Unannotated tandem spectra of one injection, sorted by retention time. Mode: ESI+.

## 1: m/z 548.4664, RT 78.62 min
531.3884[0.80]
530.5914[1.00]
490.4495[0.25]
489.4295[0.26]
475.5021[0.54]
474.5137[0.09]
471.2104[0.15]
461.1307[0.11]
421.3281[0.09]
362.1664[0.09]

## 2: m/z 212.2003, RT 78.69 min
194.1913[0.62]
193.2445[0.08]
184.2023[0.11]
155.1756[0.13]
153.1441[0.60]
152.1096[1.00]
141.0920[0.81]
140.1533[0.09]
138.1422[0.08]
86.1047[1.00]

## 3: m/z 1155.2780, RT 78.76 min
1155.2799[1.00]
1139.0785[0.07]
1138.3442[0.06]
1137.5194[0.19]
1110.0790[0.07]
1093.3528[0.07]
1054.4467[0.05]
1049.2880[0.08]
1035.4387[0.05]
871.5179[0.06]

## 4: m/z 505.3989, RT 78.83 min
496.9717[0.18]
488.5009[0.29]
487.5168[1.00]
469.5256[0.18]
447.3321[0.25]
445.3935[0.16]
417.2037[0.12]
343.2264[0.10]
283.1535[0.09]
221.1658[0.10]

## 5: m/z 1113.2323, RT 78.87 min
1096.2063[0.37]
1095.4924[1.00]
1085.3888[0.18]
1083.4042[0.23]
1067.8776[0.19]
1055.7325[0.25]
1015.3593[0.18]
868.5197[0.25]
852.0222[0.20]
525.0013[0.20]

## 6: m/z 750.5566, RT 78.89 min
733.7273[0.22]
732.6565[1.00]
690.5818[0.15]
626.7814[0.21]
392.3973[0.20]
390.3984[0.82]
387.2898[0.27]
365.2461[0.15]
364.3504[0.73]
361.3738[0.20]

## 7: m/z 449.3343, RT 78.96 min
432.2783[0.17]
431.4655[1.00]
391.4475[0.21]
389.3942[0.17]
309.3108[0.27]
308.2471[0.15]
291.2423[0.46]
290.1807[0.52]
289.1059[0.18]
141.1382[0.41]

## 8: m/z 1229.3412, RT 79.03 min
1212.5527[1.00]
1211.5664[0.42]
1167.5027[0.08]
1157.7577[0.21]
1067.9556[0.09]
896.1608[0.10]
895.1145[0.09]
891.6263[0.08]
652.4713[0.09]
383.3995[0.10]

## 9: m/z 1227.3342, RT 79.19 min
1211.4426[0.04]
1210.4889[1.00]
1209.3464[0.13]
1192.7236[0.05]
1183.0054[0.07]
1170.1888[0.03]
1167.2054[0.07]
1165.3314[0.04]
878.8202[0.04]
606.8256[0.03]

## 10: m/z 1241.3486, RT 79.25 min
1224.6068[1.00]
1223.2915[0.62]
1206.5100[0.17]
1205.6023[0.21]
1197.2118[0.19]
1180.8408[0.22]
1156.8278[0.15]
1153.2823[0.13]
1121.4193[0.23]
980.0909[0.16]

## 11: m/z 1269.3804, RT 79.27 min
1252.6053[1.00]
1251.3540[0.26]
1234.4598[0.06]
1210.4899[0.10]
1209.3207[0.05]
1195.4595[0.05]
1098.0380[0.11]
1083.2340[0.08]
780.8887[0.06]
532.9916[0.09]

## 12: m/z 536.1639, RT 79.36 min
476.8688[0.16]
415.0352[0.54]
359.0274[0.14]
344.9749[0.13]
299.0609[1.00]
281.0503[0.57]
223.0628[0.10]
221.0835[0.09]
167.0549[0.12]
149.0444[0.42]

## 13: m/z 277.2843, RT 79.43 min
260.1516[0.03]
259.1720[0.11]
235.2580[0.07]
231.2606[0.02]
221.1131[0.05]
217.1540[0.03]
203.2493[0.05]
146.1360[1.00]
132.1012[0.40]

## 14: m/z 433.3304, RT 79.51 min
433.3343[0.02]
322.9154[0.04]
320.9187[0.07]
212.9456[0.04]
210.9491[0.33]
208.9522[0.24]
98.9839[1.00]

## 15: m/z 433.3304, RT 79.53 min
416.3372[0.16]
415.4037[0.36]
322.9800[0.91]
321.9977[0.12]
320.9699[1.00]
319.0121[0.15]
289.2209[0.29]
275.2000[0.25]
211.0977[0.12]
141.0820[0.16]

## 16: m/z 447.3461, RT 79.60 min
431.1581[0.07]
429.4460[0.03]
307.1819[0.30]
289.1119[1.00]
148.9691[0.04]
141.0573[0.52]
99.0863[0.11]
85.0892[0.11]

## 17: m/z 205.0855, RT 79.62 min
195.0570[0.09]
164.0043[0.22]
163.1415[0.10]
161.1507[0.07]
160.1128[0.13]
159.1399[0.06]
149.8110[0.10]
149.1514[1.00]
147.1315[0.06]
103.9545[0.04]

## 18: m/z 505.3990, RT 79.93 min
496.8148[0.17]
489.2157[0.13]
488.3249[0.27]
487.4753[1.00]
469.5630[0.17]
447.3626[0.29]
445.5182[0.25]
417.2069[0.22]
283.1301[0.11]
281.1348[0.11]

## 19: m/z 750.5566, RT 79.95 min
733.6965[0.27]
732.6766[1.00]
692.6678[0.14]
690.7045[0.16]
626.7198[0.25]
609.6663[0.14]
390.3150[0.47]
387.3872[0.23]
364.1892[0.59]
361.3794[0.20]

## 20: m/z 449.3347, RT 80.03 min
433.2261[0.19]
432.4272[0.19]
431.3539[1.00]
391.3663[0.17]
389.2362[0.18]
291.2177[0.62]
290.0906[0.49]
289.0574[0.23]
142.0786[0.32]
141.0754[0.35]

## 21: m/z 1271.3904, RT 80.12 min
1254.6093[1.00]
1253.4424[0.25]
1236.1373[0.05]
1228.1570[0.09]
1225.8875[0.06]
1211.6342[0.11]
967.0380[0.06]
922.9027[0.12]
694.8376[0.08]
534.1990[0.09]

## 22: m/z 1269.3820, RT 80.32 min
1252.5513[1.00]
1251.5688[0.19]
1211.5156[0.08]
1209.5516[0.13]
1182.3352[0.07]
1148.2101[0.06]
1088.3917[0.06]
855.2623[0.05]
749.9045[0.05]
566.2420[0.05]

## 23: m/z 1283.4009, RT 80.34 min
1283.4152[1.00]
1266.5605[0.49]
1265.5596[0.20]
1242.7002[0.07]
1222.5917[0.06]
1153.4716[0.07]
1077.3041[0.06]
934.2207[0.10]
722.7001[0.07]
566.3869[0.10]

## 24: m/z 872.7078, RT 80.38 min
856.0187[0.30]
855.0454[0.67]
854.3334[0.18]
813.8903[0.22]
812.9656[0.18]
787.6384[0.10]
743.8326[0.07]
687.8606[0.25]
577.7278[0.08]
184.0920[1.00]

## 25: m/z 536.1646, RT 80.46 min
476.8687[0.17]
415.0353[0.58]
359.0274[0.16]
344.9753[0.14]
299.0609[1.00]
281.0504[0.60]
223.0628[0.09]
221.0836[0.09]
167.0549[0.13]
149.0444[0.42]

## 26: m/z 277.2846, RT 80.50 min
259.1783[0.16]
235.1811[0.05]
221.1845[0.03]
217.1047[0.03]
203.1459[0.04]
146.1079[1.00]
132.1151[0.26]

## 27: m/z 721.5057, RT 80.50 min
659.3732[0.03]
595.3324[0.05]
551.4779[0.04]
384.0032[0.04]
355.0037[0.03]
202.1857[0.03]
185.0756[0.12]
184.0727[1.00]
104.1430[0.04]
100.0434[0.03]

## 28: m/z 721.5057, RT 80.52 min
704.8711[0.29]
703.7926[1.00]
702.9034[0.37]
685.8231[0.14]
663.6627[0.27]
661.5208[0.42]
645.6626[0.16]
643.6885[0.20]
636.8124[0.15]
595.5123[0.24]

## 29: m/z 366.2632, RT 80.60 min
349.3830[0.65]
348.3052[1.00]
323.3340[0.08]
306.2581[0.21]
282.2486[0.08]
281.2946[0.08]
277.2012[0.08]
240.2229[0.09]
239.1663[0.11]
206.0565[0.10]

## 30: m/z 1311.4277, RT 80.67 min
1295.1428[0.07]
1294.4667[1.00]
1293.0608[0.06]
1268.1315[0.04]
1255.7914[0.03]
1251.2524[0.05]
1093.3281[0.04]
1046.7219[0.05]
1045.6017[0.04]
708.7827[0.03]

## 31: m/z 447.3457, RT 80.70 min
431.2105[0.07]
429.4388[0.04]
307.1617[0.30]
289.7439[0.03]
289.1089[1.00]
149.0701[0.04]
141.0593[0.59]
99.0875[0.11]
85.0697[0.10]

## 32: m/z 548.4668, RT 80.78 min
530.4856[0.64]
496.9989[0.53]
489.0566[0.51]
409.9176[0.55]
387.8726[0.51]
305.1405[0.61]
237.1206[0.52]
133.0854[0.92]
120.9954[1.00]
112.0837[0.44]

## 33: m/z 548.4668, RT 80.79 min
532.3814[0.10]
531.4603[0.56]
530.5209[1.00]
512.5103[0.15]
504.3470[0.09]
490.3838[0.23]
489.4598[0.20]
488.5080[0.16]
475.3443[0.60]
362.3119[0.09]

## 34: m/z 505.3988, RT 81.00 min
496.9858[0.13]
488.3593[0.10]
487.5961[1.00]
469.5723[0.08]
461.3964[0.07]
447.4846[0.12]
445.4803[0.09]
417.2169[0.15]
283.1470[0.19]
281.2343[0.11]

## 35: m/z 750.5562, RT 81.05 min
733.7349[0.38]
732.7317[0.73]
707.5199[0.26]
652.7321[0.18]
626.7949[0.61]
392.2835[0.17]
390.3062[0.87]
387.2054[0.31]
364.3915[1.00]
361.4122[0.17]

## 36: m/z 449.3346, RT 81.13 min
433.0919[0.11]
432.2314[0.17]
431.4032[1.00]
413.6547[0.14]
389.4390[0.20]
309.3036[0.21]
291.2529[0.69]
290.2281[0.49]
288.7005[0.17]
141.1240[0.47]

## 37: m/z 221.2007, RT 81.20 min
221.2004[1.00]
179.1056[0.01]
175.1112[0.01]
165.0547[0.01]
161.9296[0.01]
160.9261[0.02]

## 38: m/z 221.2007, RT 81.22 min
204.1657[0.10]
203.1836[1.00]
193.2127[0.14]
179.1343[0.12]
178.2156[0.09]
165.1111[0.09]
163.2121[0.11]
161.1496[0.18]
139.1773[0.09]
137.1138[0.16]

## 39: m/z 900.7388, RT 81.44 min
884.0078[0.37]
883.0135[1.00]
882.2542[0.26]
842.7422[0.19]
841.7311[0.18]
840.9606[0.39]
839.9956[0.14]
815.6302[0.18]
601.7484[0.33]
184.0930[0.82]

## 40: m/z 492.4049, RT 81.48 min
484.0648[0.13]
475.4135[0.55]
474.4362[1.00]
451.2348[0.11]
447.4064[0.64]
434.3781[0.24]
433.2211[0.23]
432.3920[0.11]
405.3791[0.09]
343.2054[0.12]

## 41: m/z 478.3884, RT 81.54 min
478.3846[0.07]
419.8510[1.00]
418.8577[0.06]
360.8384[0.36]
322.9131[0.39]
304.9029[0.20]
263.9001[0.07]
167.9931[0.08]
102.1275[0.08]
95.0849[0.06]

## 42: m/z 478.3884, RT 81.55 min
461.3468[0.48]
460.3908[1.00]
436.7886[0.08]
421.3214[0.09]
420.3531[0.14]
419.3650[0.21]
418.3484[0.20]
417.3893[0.05]
393.3543[0.08]
390.6892[0.05]

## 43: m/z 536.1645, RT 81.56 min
476.8690[0.16]
415.0356[0.55]
359.0278[0.16]
344.9756[0.13]
299.0612[1.00]
281.0506[0.60]
223.0630[0.10]
221.0836[0.10]
167.0551[0.12]
149.0445[0.44]

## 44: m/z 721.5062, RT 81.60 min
704.7242[0.40]
703.7549[1.00]
702.9659[0.30]
686.8723[0.20]
685.5476[0.16]
663.7235[0.17]
661.7117[0.54]
597.7373[0.15]
595.5415[0.46]
184.1283[0.19]

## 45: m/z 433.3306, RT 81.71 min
322.9149[0.04]
320.9181[0.06]
212.9456[0.04]
210.9492[0.29]
208.9523[0.21]
98.9839[1.00]

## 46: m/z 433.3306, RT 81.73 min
416.3861[0.14]
415.4292[0.18]
322.9120[0.69]
321.8037[0.10]
320.9074[1.00]
318.9079[0.11]
289.2324[0.20]
275.1170[0.26]
210.9722[0.09]
141.0956[0.11]

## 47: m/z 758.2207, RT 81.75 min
429.0875[0.09]
415.0353[0.17]
359.0275[0.20]
355.0687[0.16]
341.0171[0.11]
299.0610[0.31]
281.0503[0.18]
221.0836[0.11]
184.0728[1.00]
149.0444[0.15]

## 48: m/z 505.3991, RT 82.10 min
497.2451[0.32]
488.4058[0.28]
487.5076[1.00]
469.4495[0.11]
447.4161[0.07]
445.4504[0.15]
431.3174[0.09]
417.2038[0.10]
283.1191[0.12]
281.1274[0.14]

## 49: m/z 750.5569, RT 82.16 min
733.6376[0.34]
732.7247[1.00]
692.4432[0.18]
690.6901[0.28]
665.4297[0.30]
626.6772[0.19]
392.3554[0.14]
390.3369[0.32]
387.2848[0.37]
364.3316[0.47]

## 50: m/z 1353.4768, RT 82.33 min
1337.6316[0.07]
1336.7823[1.00]
1335.9307[0.27]
1318.4038[0.04]
1293.3485[0.08]
1277.6962[0.08]
1223.4098[0.04]
1148.1865[0.04]
1050.8118[0.04]
750.8602[0.04]

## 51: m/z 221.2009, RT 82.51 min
221.2004[1.00]
193.1214[0.01]
179.1060[0.01]
165.0535[0.01]
160.9260[0.02]

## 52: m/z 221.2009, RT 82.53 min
203.2149[1.00]
193.0545[0.18]
185.1929[0.06]
179.2197[0.20]
166.0872[0.05]
165.1528[0.17]
162.0167[0.09]
161.1553[0.18]
151.1294[0.06]
123.1102[0.08]

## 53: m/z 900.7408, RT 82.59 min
883.8330[0.60]
882.8573[0.96]
869.0933[0.15]
841.7944[0.15]
840.9939[0.30]
816.5304[0.15]
815.5786[0.20]
636.7017[0.18]
601.6321[0.19]
184.1186[1.00]

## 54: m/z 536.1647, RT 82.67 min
476.8686[0.16]
415.0354[0.56]
359.0275[0.16]
344.9753[0.13]
299.0610[1.00]
281.0504[0.59]
223.0628[0.10]
221.0835[0.10]
167.0550[0.12]
149.0444[0.43]

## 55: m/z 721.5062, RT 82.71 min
704.8497[0.52]
704.0490[1.00]
703.0989[0.74]
686.3997[0.29]
663.2783[0.25]
661.7043[0.40]
636.3536[0.25]
606.6343[0.24]
595.4896[0.42]
184.0816[0.22]

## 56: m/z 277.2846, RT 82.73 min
260.2298[0.04]
259.1897[0.11]
235.2378[0.06]
217.1460[0.04]
203.1551[0.06]
146.8976[0.04]
146.1022[1.00]
132.1046[0.35]

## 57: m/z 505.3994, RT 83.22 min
496.8943[0.25]
488.4507[0.32]
487.5028[1.00]
469.4688[0.07]
447.3768[0.25]
445.3519[0.16]
431.4435[0.09]
417.2756[0.16]
283.1817[0.14]
281.0433[0.14]

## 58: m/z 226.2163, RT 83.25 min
209.2154[0.14]
208.2212[0.34]
184.1830[0.06]
169.1749[0.04]
168.1975[0.05]
167.2015[1.00]
166.0986[0.97]
150.1236[0.21]
123.1172[0.07]
86.1062[0.31]

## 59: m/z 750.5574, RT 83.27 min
733.6521[0.39]
732.7819[1.00]
692.6476[0.30]
691.7361[0.26]
690.4708[0.59]
626.7363[0.38]
392.4696[0.19]
390.3853[0.69]
387.2058[0.38]
364.3755[0.60]

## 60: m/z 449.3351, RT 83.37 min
433.1412[0.12]
432.3864[0.30]
431.4268[1.00]
389.3633[0.16]
309.2485[0.17]
291.2684[0.42]
290.2029[0.64]
289.0959[0.16]
142.1308[0.29]
141.1314[0.39]

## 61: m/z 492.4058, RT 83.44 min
483.8045[0.16]
475.4296[0.67]
474.5521[1.00]
473.8777[0.17]
447.4829[0.58]
446.3051[0.17]
434.3389[0.17]
433.3603[0.34]
432.3536[0.16]
343.1783[0.12]

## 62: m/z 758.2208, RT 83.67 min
415.0350[0.13]
359.0271[0.23]
355.0686[0.12]
341.0168[0.10]
299.0608[0.28]
281.0501[0.18]
225.0421[0.10]
221.0835[0.10]
184.0726[1.00]
149.0443[0.20]

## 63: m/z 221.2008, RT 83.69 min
221.2003[1.00]
203.1420[0.01]
193.1215[0.01]
192.1615[0.01]
179.1062[0.01]
165.0540[0.01]
160.9261[0.02]

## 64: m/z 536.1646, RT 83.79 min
476.8684[0.17]
415.0352[0.58]
359.0274[0.17]
344.9749[0.14]
299.0609[1.00]
281.0503[0.58]
223.0628[0.09]
221.0835[0.11]
167.0549[0.13]
149.0444[0.42]

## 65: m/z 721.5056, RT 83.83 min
704.6991[0.53]
703.7317[1.00]
703.0516[0.36]
686.5898[0.25]
685.4891[0.30]
676.0752[0.17]
661.6346[0.37]
660.5669[0.26]
595.5168[0.41]
580.5505[0.22]

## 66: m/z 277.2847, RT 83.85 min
260.2159[0.04]
259.2981[0.10]
235.2281[0.04]
221.2695[0.04]
203.1626[0.04]
146.1845[1.00]

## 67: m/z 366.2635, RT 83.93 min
357.3793[0.09]
349.3346[0.55]
348.3321[1.00]
320.2097[0.06]
307.1810[0.08]
292.2590[0.13]
280.3417[0.08]
277.2426[0.10]
250.1494[0.08]
222.2785[0.10]

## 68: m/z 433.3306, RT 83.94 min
322.9148[0.05]
320.9176[0.05]
212.9465[0.04]
210.9491[0.30]
208.9522[0.20]
98.9839[1.00]

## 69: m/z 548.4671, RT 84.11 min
524.5555[0.55]
388.4510[0.50]
306.1407[0.62]
282.1664[0.48]
279.2604[0.54]
270.8936[0.54]
219.1619[0.45]
144.9024[0.46]
133.0859[1.00]
120.9953[0.85]

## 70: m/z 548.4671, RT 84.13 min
532.1841[0.14]
531.4211[1.00]
530.4966[0.87]
529.8813[0.24]
490.4329[0.17]
489.4052[0.21]
488.4257[0.12]
475.5280[0.71]
471.3564[0.14]
463.3887[0.15]

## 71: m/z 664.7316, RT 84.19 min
647.8101[0.17]
646.8464[0.27]
629.7026[0.04]
608.5012[1.00]
607.6180[0.13]
552.4298[0.10]
551.4118[0.03]

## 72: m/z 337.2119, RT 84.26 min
319.2602[0.92]
319.2228[0.58]
275.1568[0.50]
249.1481[0.46]
151.1472[0.55]
149.1319[0.55]
123.1164[1.00]
121.1005[0.54]
109.1008[0.95]
95.0854[0.60]

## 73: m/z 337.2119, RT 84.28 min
320.2861[0.21]
319.2747[1.00]
301.2918[0.07]
295.3018[0.07]
291.3458[0.12]
279.3341[0.10]
277.1530[0.21]
253.2213[0.11]
235.2203[0.06]
165.1126[0.07]

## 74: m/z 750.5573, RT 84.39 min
733.5771[0.27]
732.6636[1.00]
692.7593[0.13]
690.7230[0.24]
626.7780[0.25]
392.3809[0.21]
390.4762[0.32]
387.1159[0.44]
371.4211[0.13]
364.2614[0.43]

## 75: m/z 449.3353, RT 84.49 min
433.1871[0.22]
432.3554[0.21]
431.4203[1.00]
389.3756[0.14]
308.1620[0.16]
291.2975[0.43]
290.2984[0.64]
289.2394[0.31]
142.1736[0.30]
141.0970[0.31]

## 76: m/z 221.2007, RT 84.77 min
221.2004[1.00]
193.1218[0.01]
179.1055[0.01]
165.0544[0.01]
160.9262[0.02]

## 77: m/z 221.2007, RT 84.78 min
204.1424[0.10]
203.1551[1.00]
193.0929[0.07]
179.1680[0.22]
177.0180[0.09]
163.2130[0.11]
160.8878[0.11]
147.1716[0.12]
145.1846[0.09]
109.1466[0.11]

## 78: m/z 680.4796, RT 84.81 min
672.2613[0.10]
663.6111[1.00]
662.5947[1.00]
645.7838[0.11]
636.5442[0.11]
624.4881[0.16]
622.5944[0.10]
620.6117[0.18]
593.8156[0.17]
530.4022[0.10]

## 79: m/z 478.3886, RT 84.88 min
461.3784[0.46]
460.4589[1.00]
459.7689[0.14]
450.6864[0.11]
436.4651[0.13]
420.3612[0.16]
419.4182[0.20]
393.2534[0.09]
350.3725[0.09]
255.2589[0.13]

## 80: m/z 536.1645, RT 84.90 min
476.8689[0.18]
415.0354[0.57]
359.0274[0.16]
344.9751[0.14]
299.0610[1.00]
281.0504[0.61]
223.0629[0.10]
221.0836[0.10]
167.0550[0.13]
149.0444[0.42]

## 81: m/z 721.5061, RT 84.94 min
704.7694[0.47]
703.7711[1.00]
702.8552[0.40]
688.8435[0.13]
685.6447[0.27]
663.6239[0.22]
661.3929[0.18]
647.5646[0.17]
597.7357[0.15]
595.5212[0.31]

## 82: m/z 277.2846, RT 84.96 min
277.2836[0.05]
260.2130[0.04]
259.2089[0.14]
235.2589[0.06]
203.0813[0.05]
193.2086[0.02]
146.9407[0.07]
146.1424[1.00]
132.1324[0.33]

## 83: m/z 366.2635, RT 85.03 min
349.2888[0.62]
348.2921[1.00]
322.3370[0.08]
321.2653[0.09]
309.1259[0.12]
308.1912[0.15]
307.1800[0.10]
306.0354[0.25]
270.2966[0.06]
239.1602[0.09]

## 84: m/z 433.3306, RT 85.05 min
322.9156[0.06]
320.9183[0.06]
212.9465[0.04]
210.9494[0.36]
208.9524[0.24]
149.0225[0.03]
98.9840[1.00]

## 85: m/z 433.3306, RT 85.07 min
416.3244[0.16]
415.4272[0.25]
322.9179[0.80]
321.0349[1.00]
318.9362[0.16]
289.1833[0.29]
275.1383[0.34]
211.0018[0.11]
141.1373[0.13]
127.0664[0.18]

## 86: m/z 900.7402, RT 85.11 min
883.8428[0.83]
882.7660[1.00]
864.9128[0.20]
842.9180[0.24]
841.8195[0.21]
840.9856[0.36]
840.0852[0.18]
715.8081[0.19]
601.6008[0.20]
184.0980[0.77]

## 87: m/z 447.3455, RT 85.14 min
431.2621[0.08]
429.4708[0.02]
307.1980[0.28]
289.1112[1.00]
149.0040[0.04]
141.0790[0.59]
99.0826[0.11]

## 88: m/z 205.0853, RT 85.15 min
188.1942[0.09]
177.0626[0.09]
163.8934[0.42]
163.1958[0.20]
161.1789[0.04]
149.0833[1.00]
147.1683[0.13]
145.1460[0.21]
135.0034[0.14]
117.0266[0.02]

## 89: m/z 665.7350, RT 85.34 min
648.8840[0.20]
647.8534[0.58]
646.9221[0.48]
630.6382[0.09]
609.5172[1.00]
608.5447[0.21]
553.4822[0.14]
552.4306[0.06]

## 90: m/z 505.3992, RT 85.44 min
497.0245[0.34]
488.3111[0.27]
487.5164[1.00]
463.2992[0.09]
447.4083[0.22]
445.3799[0.14]
431.2899[0.08]
417.1460[0.14]
283.1093[0.12]
281.1475[0.10]

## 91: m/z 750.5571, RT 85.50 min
733.8181[0.26]
732.7515[1.00]
715.1870[0.23]
692.5519[0.17]
690.6705[0.20]
663.4857[0.18]
626.7509[0.42]
390.3972[0.55]
387.2530[0.64]
364.3215[0.51]

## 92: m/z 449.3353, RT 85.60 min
432.4175[0.33]
431.4028[1.00]
391.2681[0.23]
389.3739[0.21]
309.2990[0.21]
308.2430[0.12]
291.2049[0.60]
290.2183[0.60]
142.1197[0.20]
141.1326[0.40]

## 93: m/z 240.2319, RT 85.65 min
223.2074[0.12]
222.1700[0.27]
205.2386[0.03]
198.2108[0.08]
182.0926[0.07]
181.2000[1.00]
180.1341[0.18]
138.1818[0.03]
114.0927[0.03]
100.1004[0.34]

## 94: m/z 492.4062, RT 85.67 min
475.4086[0.70]
474.4209[1.00]
457.3142[0.14]
451.0558[0.24]
447.4319[0.87]
434.2730[0.24]
433.3174[0.21]
432.4747[0.33]
406.9462[0.25]
343.2005[0.18]

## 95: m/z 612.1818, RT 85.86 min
417.0331[0.13]
357.0663[1.00]
356.0691[0.36]
355.0685[0.61]
301.0581[0.11]
299.0603[0.12]
285.0089[0.10]
239.0940[0.14]
221.0834[0.21]
149.0443[0.12]

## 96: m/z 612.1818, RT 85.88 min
595.3812[0.11]
594.5970[0.08]
593.6666[0.06]
579.2982[0.09]
373.1889[0.05]
357.0446[1.00]
356.0724[0.38]
355.0724[0.53]
283.0802[0.06]
281.1080[0.05]

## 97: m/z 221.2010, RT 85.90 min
221.2004[1.00]
193.1219[0.01]
192.1614[0.01]
179.1059[0.01]
177.0473[0.01]
175.1109[0.01]
165.0541[0.01]
160.9259[0.01]
151.1223[0.01]
137.0591[0.01]

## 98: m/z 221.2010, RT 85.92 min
204.2126[0.11]
203.2461[1.00]
194.0521[0.13]
193.1557[0.18]
185.1584[0.09]
180.0688[0.15]
179.2243[0.42]
165.1125[0.17]
161.1446[0.43]
111.1232[0.09]

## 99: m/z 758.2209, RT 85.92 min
429.0879[0.11]
415.0352[0.19]
359.0276[0.21]
355.0686[0.17]
341.0170[0.11]
299.0610[0.33]
281.0505[0.20]
221.0836[0.11]
184.0728[1.00]
149.0445[0.14]

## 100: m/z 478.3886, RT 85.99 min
469.7346[0.12]
462.1772[0.09]
461.3176[0.75]
460.3696[1.00]
447.6541[0.09]
443.4550[0.12]
421.2581[0.13]
420.3455[0.13]
404.4082[0.11]
391.3800[0.10]

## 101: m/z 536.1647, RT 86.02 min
476.8690[0.17]
415.0356[0.53]
359.0277[0.15]
344.9753[0.13]
341.0169[0.09]
299.0611[1.00]
281.0505[0.57]
223.0629[0.09]
167.0550[0.12]
149.0445[0.42]

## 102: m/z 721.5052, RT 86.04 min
596.8743[0.05]
566.1264[0.05]
511.4041[0.04]
401.1725[0.05]
326.7784[0.05]
321.7957[0.04]
185.0759[0.11]
184.0724[1.00]
118.1573[0.05]
106.9285[0.06]

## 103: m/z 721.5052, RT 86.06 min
704.7538[0.52]
703.7435[1.00]
703.0319[0.66]
662.4756[0.17]
661.6031[0.60]
634.5685[0.17]
595.4734[0.33]
589.5302[0.16]
185.1365[0.15]
184.0939[0.23]

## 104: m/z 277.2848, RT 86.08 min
260.2372[0.03]
259.2262[0.10]
235.1986[0.04]
231.2146[0.04]
221.2207[0.02]
203.1415[0.03]
146.1599[1.00]
132.1109[0.38]

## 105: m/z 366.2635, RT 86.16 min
349.3177[0.48]
348.3719[1.00]
330.3167[0.22]
309.3076[0.13]
307.0792[0.21]
306.3319[0.38]
295.2260[0.11]
289.3083[0.12]
265.2201[0.09]
253.1124[0.10]

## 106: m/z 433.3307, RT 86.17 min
322.9161[0.03]
320.9187[0.04]
212.9462[0.04]
210.9493[0.28]
208.9525[0.20]
98.9840[1.00]

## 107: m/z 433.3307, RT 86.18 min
416.3853[0.12]
415.4024[0.26]
322.9549[0.94]
320.9864[1.00]
319.0420[0.13]
289.1599[0.30]
275.1686[0.24]
209.0238[0.10]
141.1663[0.14]
127.1157[0.12]

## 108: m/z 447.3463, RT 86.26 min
431.1515[0.08]
429.3085[0.03]
307.2220[0.35]
289.1310[1.00]
149.0721[0.05]
141.0764[0.62]
99.0886[0.11]

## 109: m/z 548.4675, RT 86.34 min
374.1415[0.93]
344.3533[0.69]
289.1991[0.68]
255.2406[0.67]
160.8955[0.65]
133.0866[0.95]
126.9091[0.61]
106.8885[1.00]
95.0837[0.75]

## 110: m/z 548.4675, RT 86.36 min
539.8921[0.19]
531.5767[1.00]
530.6134[0.86]
512.4673[0.13]
489.2782[0.32]
488.3459[0.15]
475.5444[0.80]
474.4673[0.14]
471.3943[0.19]
461.4094[0.19]

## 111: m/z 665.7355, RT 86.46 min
648.8824[0.25]
647.8218[0.58]
646.8504[0.37]
630.6240[0.08]
609.5652[1.00]
608.5533[0.25]
607.6061[0.08]
553.4227[0.13]
552.4405[0.06]
353.4376[0.10]

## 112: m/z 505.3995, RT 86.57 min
497.1361[0.36]
489.1323[0.12]
488.2070[0.24]
487.4756[1.00]
447.4744[0.11]
445.5077[0.19]
419.4130[0.07]
343.1809[0.07]
283.1951[0.14]
251.2185[0.07]

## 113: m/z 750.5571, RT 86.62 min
733.7698[0.26]
732.7051[1.00]
731.7645[0.21]
690.6411[0.38]
663.5704[0.16]
626.7232[0.30]
392.3038[0.17]
390.4110[0.47]
387.2454[0.40]
364.3162[0.84]

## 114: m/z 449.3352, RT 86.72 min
433.1649[0.24]
432.3000[0.28]
431.4079[1.00]
403.3170[0.18]
389.3480[0.18]
308.2534[0.20]
291.1613[0.72]
290.2438[0.79]
142.1568[0.28]
141.1399[0.35]

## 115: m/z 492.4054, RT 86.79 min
484.0667[0.15]
475.3293[0.77]
474.4114[1.00]
447.4584[0.61]
434.4557[0.20]
433.3983[0.16]
432.5101[0.21]
407.3357[0.11]
404.4088[0.12]
343.1881[0.14]

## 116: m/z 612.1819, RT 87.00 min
417.0339[0.13]
357.0664[1.00]
356.0691[0.35]
355.0686[0.58]
301.0581[0.09]
299.0607[0.13]
285.0088[0.09]
239.0940[0.12]
221.0834[0.19]
149.0444[0.12]

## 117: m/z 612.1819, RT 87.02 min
595.4446[0.09]
594.6143[0.10]
593.6400[0.05]
579.2616[0.09]
373.1437[0.07]
371.2858[0.04]
357.0516[1.00]
356.0643[0.40]
355.0632[0.56]
283.1371[0.06]

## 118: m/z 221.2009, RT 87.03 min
221.2003[1.00]
193.1215[0.01]
192.1610[0.01]
179.1059[0.01]
165.0540[0.01]
160.9262[0.01]
151.1225[0.01]
137.0593[0.01]
117.9204[0.01]

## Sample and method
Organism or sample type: Homo sapiens
MS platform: LTQ Orbitrap Velos
Preparation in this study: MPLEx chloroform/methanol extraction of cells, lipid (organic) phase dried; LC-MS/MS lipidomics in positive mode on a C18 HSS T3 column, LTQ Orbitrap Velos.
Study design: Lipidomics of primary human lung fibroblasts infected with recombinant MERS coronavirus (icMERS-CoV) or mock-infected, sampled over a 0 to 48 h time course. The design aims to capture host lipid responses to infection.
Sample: treatment: icMERS-CoV infection; method: lipidomics LC-MS/MS, HSST3 column, positive mode; time: 24 h; material: primary lung fibroblasts
Title: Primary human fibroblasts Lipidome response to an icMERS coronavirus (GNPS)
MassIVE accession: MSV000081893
